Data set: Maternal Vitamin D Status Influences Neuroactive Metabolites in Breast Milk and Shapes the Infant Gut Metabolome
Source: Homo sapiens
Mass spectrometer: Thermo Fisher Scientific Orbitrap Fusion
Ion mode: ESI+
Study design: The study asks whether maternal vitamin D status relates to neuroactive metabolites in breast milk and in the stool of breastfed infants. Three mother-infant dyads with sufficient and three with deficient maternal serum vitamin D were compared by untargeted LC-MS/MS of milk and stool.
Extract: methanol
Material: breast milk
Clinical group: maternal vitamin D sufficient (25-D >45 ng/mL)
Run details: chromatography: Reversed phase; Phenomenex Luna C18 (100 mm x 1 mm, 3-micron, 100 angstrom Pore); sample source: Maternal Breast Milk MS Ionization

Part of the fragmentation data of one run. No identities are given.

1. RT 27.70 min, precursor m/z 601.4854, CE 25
# Ion m/z|I(rel)
197.012|15
198.011|2
198.991|7
202.078|2
213.007|22
214.007|2
214.986|20
215.986|1
217.001|2
222.007|1
229.001|69
230.002|6
230.981|3
231.017|2
232.996|13
236.023|6
238.002|7
247.012|23
248.012|2
248.991|4
252.018|19
253.019|2
253.997|2
267.090|12
281.106|13
282.107|2
283.085|9
297.100|6
299.080|7
306.101|2
317.090|3
322.096|1
435.277|3
449.293|1
451.272|1
601.486|100

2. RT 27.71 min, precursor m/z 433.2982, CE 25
# Ion m/z|I(rel)
90.878|1
125.054|1
197.012|2
202.078|4
213.006|5
214.986|2
229.001|8
232.996|2
238.002|2
247.012|3
252.017|3
261.764|2
267.089|3
281.105|4
283.085|4
297.100|3
324.952|2
351.184|2
393.298|100
433.298|46

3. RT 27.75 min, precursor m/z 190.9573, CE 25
# Ion m/z|I(rel)
59.049|3
82.879|1
104.888|1
106.904|2
108.904|100
149.023|5
149.931|56
150.933|3
150.940|2
167.941|10
169.035|2
170.088|1
190.957|2

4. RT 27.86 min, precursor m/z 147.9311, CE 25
# Ion m/z|I(rel)
55.054|4
64.927|37
101.060|4
105.954|10
111.044|4
123.964|100
124.967|4

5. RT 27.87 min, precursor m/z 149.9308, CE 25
# Ion m/z|I(rel)
55.211|80
57.462|87
66.649|100
73.214|85
73.224|92
100.774|83
101.533|99
103.830|79
141.015|84
143.441|94

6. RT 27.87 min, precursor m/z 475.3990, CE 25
# Ion m/z|I(rel)
153.003|3
155.019|16
156.019|1
171.014|100
172.014|6
173.018|1
178.035|5
194.030|24
202.078|2
212.040|2
221.102|2
223.118|6
239.113|30
240.115|3
246.134|2
262.129|8
391.305|10
392.308|3
407.301|4
408.304|2
414.322|3
433.298|2
434.300|2
457.386|2
475.399|49

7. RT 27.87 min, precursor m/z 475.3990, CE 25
# Ion m/z|I(rel)
137.009|5
150.930|2
153.003|30
154.003|4
155.000|3
155.019|21
156.019|4
171.014|100
172.014|18
173.011|6
178.035|2
194.030|5
202.078|3
221.102|18
222.104|5
223.100|2
223.118|10
224.119|3
239.113|32
240.114|10
241.110|4
262.128|2
389.289|3
390.293|2
391.306|17
392.308|12
393.306|3
407.301|3
408.304|2
414.321|2
434.301|2
435.299|3
457.389|8
458.392|11
459.389|3
475.400|52

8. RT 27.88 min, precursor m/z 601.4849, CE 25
# Ion m/z|I(rel)
197.012|5
198.991|2
202.078|1
213.007|7
214.986|7
217.002|1
222.007|1
229.001|22
230.001|2
230.981|1
231.017|1
232.996|4
236.022|2
238.002|3
247.012|7
248.012|1
248.991|2
252.017|6
253.017|1
267.090|4
268.090|1
281.106|6
282.106|1
283.085|3
297.100|3
299.080|2
306.101|1
317.090|1
320.116|1
322.095|1
351.184|1
435.278|1
449.293|1
601.485|100

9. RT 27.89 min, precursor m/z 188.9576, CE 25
# Ion m/z|I(rel)
82.070|1
85.993|1
106.904|100
111.909|1
147.931|54
160.057|1
165.942|11
188.958|7

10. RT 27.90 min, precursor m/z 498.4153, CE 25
# Ion m/z|I(rel)
153.003|4
155.019|15
165.091|1
171.014|100
172.014|6
178.035|6
194.030|26
195.030|2
212.040|1
221.102|2
223.118|10
239.113|59
240.114|6
246.134|5
262.129|15
263.131|2
270.243|12
271.246|2
288.253|1
298.274|13
299.277|2
316.284|1
391.306|21
392.308|5
407.301|8
408.303|2
414.321|5
415.324|1
430.316|1
475.399|12
476.401|3

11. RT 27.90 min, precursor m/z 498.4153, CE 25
# Ion m/z|I(rel)
137.008|5
153.003|28
154.003|4
155.019|19
156.019|3
157.016|1
171.014|97
172.014|15
173.011|7
178.035|2
194.030|5
221.102|15
222.103|4
223.118|8
224.119|3
239.113|28
240.114|8
241.110|2
262.129|2
270.243|9
271.246|4
298.274|8
299.277|4
389.290|2
390.293|2
391.306|17
392.308|11
393.305|2
407.300|4
408.303|2
457.389|13
458.391|14
459.390|4
475.399|96
476.402|100
477.401|28

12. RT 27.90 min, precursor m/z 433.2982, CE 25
# Ion m/z|I(rel)
89.060|3
125.053|2
150.908|2
150.929|2
150.940|2
150.951|2
150.959|2
169.170|2
197.012|8
198.991|3
202.078|6
206.086|2
213.006|8
214.986|9
229.001|25
230.002|2
233.223|2
247.011|3
267.090|4
270.027|2
281.105|8
283.085|6
297.100|6
299.080|4
351.183|2
386.402|2
391.474|2
393.297|100
415.253|2
433.298|47

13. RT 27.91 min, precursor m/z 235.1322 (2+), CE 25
# Ion m/z|I(rel)
76.567|27
122.717|27
150.933|39
171.407|30
173.547|49
178.974|29
187.627|28
195.088|50
202.078|100
233.220|28
352.232|34
357.835|29
465.161|36

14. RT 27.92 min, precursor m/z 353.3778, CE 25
# Ion m/z|I(rel)
69.070|36
70.971|29
74.935|28
97.101|48
111.117|31
127.015|30
139.039|28
147.986|32
166.982|29
172.123|30
202.078|100
271.755|31
303.161|29
346.347|34

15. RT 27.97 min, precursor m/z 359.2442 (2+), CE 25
# Ion m/z|I(rel)
99.676|26
138.758|25
150.935|46
150.942|31
202.078|100
240.129|61
241.021|47
269.775|27
296.802|29
355.486|31
359.242|28
405.213|46
547.224|27

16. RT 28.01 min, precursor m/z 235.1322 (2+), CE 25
# Ion m/z|I(rel)
69.989|30
70.890|30
96.158|42
138.741|34
156.333|34
158.411|31
171.785|32
173.542|38
173.549|39
195.088|97
199.683|32
202.078|100
245.631|30
299.665|32

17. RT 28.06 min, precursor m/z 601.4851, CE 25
# Ion m/z|I(rel)
197.012|4
198.991|2
202.078|1
213.007|6
214.986|5
215.986|1
217.002|1
222.006|1
229.001|19
230.001|2
230.981|1
231.017|1
232.996|3
236.023|2
238.002|2
247.012|7
248.012|1
248.991|1
252.017|6
253.018|1
267.090|5
281.106|8
282.106|1
283.085|3
297.100|3
299.079|2
306.101|1
308.117|1
317.091|1
320.117|1
322.095|1
351.184|1
435.276|2
449.292|1
451.270|1
601.485|100

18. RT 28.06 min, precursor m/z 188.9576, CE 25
# Ion m/z|I(rel)
106.905|100
114.041|1
118.085|1
123.964|1
147.931|48
165.942|11
188.957|4

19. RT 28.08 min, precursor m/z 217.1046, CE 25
# Ion m/z|I(rel)
95.955|4
170.887|4
202.078|14
217.105|100

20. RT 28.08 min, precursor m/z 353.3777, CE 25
# Ion m/z|I(rel)
60.886|30
76.041|27
83.086|28
91.049|25
97.101|44
103.969|28
110.014|34
111.117|29
111.971|28
150.919|47
150.926|32
150.938|49
150.947|29
182.918|32
202.078|100
326.657|35
331.303|41

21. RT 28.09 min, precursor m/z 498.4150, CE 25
# Ion m/z|I(rel)
153.003|3
155.019|16
171.014|100
172.014|7
178.035|5
194.030|24
195.030|2
212.041|1
221.102|1
223.118|7
239.113|36
240.114|4
246.134|3
262.129|9
263.130|1
270.243|10
271.246|1
298.274|11
299.277|1
391.306|16
392.308|4
407.300|5
408.303|1
414.322|5
415.324|1
457.390|4
475.399|87
476.402|26
498.415|4

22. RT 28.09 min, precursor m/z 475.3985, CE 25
# Ion m/z|I(rel)
109.919|9
119.911|9
135.928|9
137.852|11
150.936|13
153.003|38
154.003|13
155.000|15
155.019|20
157.016|12
160.111|10
171.014|100
172.014|31
173.011|66
194.030|11
202.078|32
221.103|20
239.113|18
240.115|20
241.110|26
260.048|9
297.119|10
316.867|10
392.309|19
393.305|22
436.301|10
458.393|35
459.392|34
465.180|10

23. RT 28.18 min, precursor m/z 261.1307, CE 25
# Ion m/z|I(rel)
150.926|5
150.932|9
150.939|8
153.200|5
171.014|10
196.819|5
202.078|16
235.997|5
239.193|5
261.131|100

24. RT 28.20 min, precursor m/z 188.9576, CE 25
# Ion m/z|I(rel)
106.904|100
124.915|1
147.931|49
165.942|10
188.958|8

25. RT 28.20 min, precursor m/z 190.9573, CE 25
# Ion m/z|I(rel)
59.049|2
106.905|2
108.904|100
149.023|3
149.931|58
150.929|1
150.935|2
167.056|1
167.941|10
169.035|1
190.957|2

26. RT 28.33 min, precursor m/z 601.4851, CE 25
# Ion m/z|I(rel)
197.012|26
198.012|2
198.991|10
202.078|4
213.007|36
214.007|3
214.986|31
215.985|2
222.006|3
229.001|100
230.001|10
230.981|5
231.018|3
232.996|18
236.023|9
238.002|11
247.012|33
248.012|3
248.991|8
252.017|26
253.018|2
267.090|16
281.105|20
282.106|2
283.085|12
284.086|2
297.101|8
298.101|2
299.080|8
306.101|5
317.091|3
320.117|3
322.096|2
435.278|5
449.293|2
601.486|100

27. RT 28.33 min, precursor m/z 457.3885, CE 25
# Ion m/z|I(rel)
171.014|37
202.078|100
269.858|36
328.148|34
432.707|32

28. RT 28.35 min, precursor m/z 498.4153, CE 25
# Ion m/z|I(rel)
153.003|3
155.019|15
165.091|1
171.014|100
172.014|7
178.035|6
194.030|24
195.030|2
212.041|1
221.102|1
223.118|6
239.113|31
240.115|3
246.134|3
262.129|9
270.243|15
271.246|1
288.253|1
298.274|15
299.277|2
391.306|11
392.308|3
407.301|4
408.302|1
414.321|2
475.399|20
476.402|6

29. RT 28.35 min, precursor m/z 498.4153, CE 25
# Ion m/z|I(rel)
137.009|4
153.003|27
154.003|4
155.019|18
156.019|3
157.016|2
171.014|100
172.014|17
173.011|8
178.035|2
194.030|6
221.102|16
222.104|4
223.118|9
224.119|3
239.113|30
240.114|8
241.110|3
262.129|2
270.243|9
271.246|4
298.274|9
299.277|4
389.290|3
390.292|2
391.306|16
392.308|12
393.305|3
407.301|3
408.303|3
457.389|7
458.391|8
459.389|2
475.399|56
476.402|58
477.401|15

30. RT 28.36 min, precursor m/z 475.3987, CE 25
# Ion m/z|I(rel)
99.006|7
129.084|8
150.934|13
153.003|28
155.000|12
155.019|10
157.015|8
159.074|7
162.054|7
171.014|100
172.014|38
173.011|43
202.078|22
221.102|17
222.104|8
223.099|10
224.119|11
239.113|24
240.115|31
241.110|25
258.779|6
259.063|7
283.263|8
293.915|8
301.290|6
320.931|7
390.293|7
392.308|31
393.307|24
458.392|12
459.392|32

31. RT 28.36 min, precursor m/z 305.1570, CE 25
# Ion m/z|I(rel)
77.045|4
202.078|13
249.112|4
286.321|4
305.157|100

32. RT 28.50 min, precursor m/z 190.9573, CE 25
# Ion m/z|I(rel)
59.049|1
106.118|1
106.905|2
108.904|100
149.023|2
149.931|46
167.941|9
180.229|1
190.957|8

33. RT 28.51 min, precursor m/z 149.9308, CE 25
# Ion m/z|I(rel)
56.685|88
57.354|93
61.351|83
62.185|100
147.952|87

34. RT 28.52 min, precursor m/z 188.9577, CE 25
# Ion m/z|I(rel)
106.905|100
147.931|54
165.942|9
188.958|2

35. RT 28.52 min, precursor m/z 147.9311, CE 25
# Ion m/z|I(rel)
53.006|4
64.927|49
65.966|4
93.856|3
105.954|15
123.964|100
134.135|4
145.837|4

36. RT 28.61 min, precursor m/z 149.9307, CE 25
# Ion m/z|I(rel)
51.924|84
55.104|71
57.612|98
72.222|71
77.998|92
104.905|71
126.265|79
134.205|100

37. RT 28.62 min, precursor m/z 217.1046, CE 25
# Ion m/z|I(rel)
53.927|4
61.086|4
83.101|4
108.959|4
121.010|5
144.946|4
174.214|5
202.078|13
217.105|100

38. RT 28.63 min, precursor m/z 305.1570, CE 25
# Ion m/z|I(rel)
140.152|6
150.929|7
150.936|14
150.943|8
160.107|6
201.069|6
202.078|20
212.105|6
239.282|6
295.341|7
305.157|100

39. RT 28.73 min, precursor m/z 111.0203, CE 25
# Ion m/z|I(rel)
69.045|100
70.048|7
82.888|4
83.110|4
97.009|11
111.020|6

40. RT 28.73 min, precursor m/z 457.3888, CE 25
# Ion m/z|I(rel)
72.046|28
88.076|44
90.020|28
108.070|31
138.067|25
171.014|39
202.078|100
235.170|30
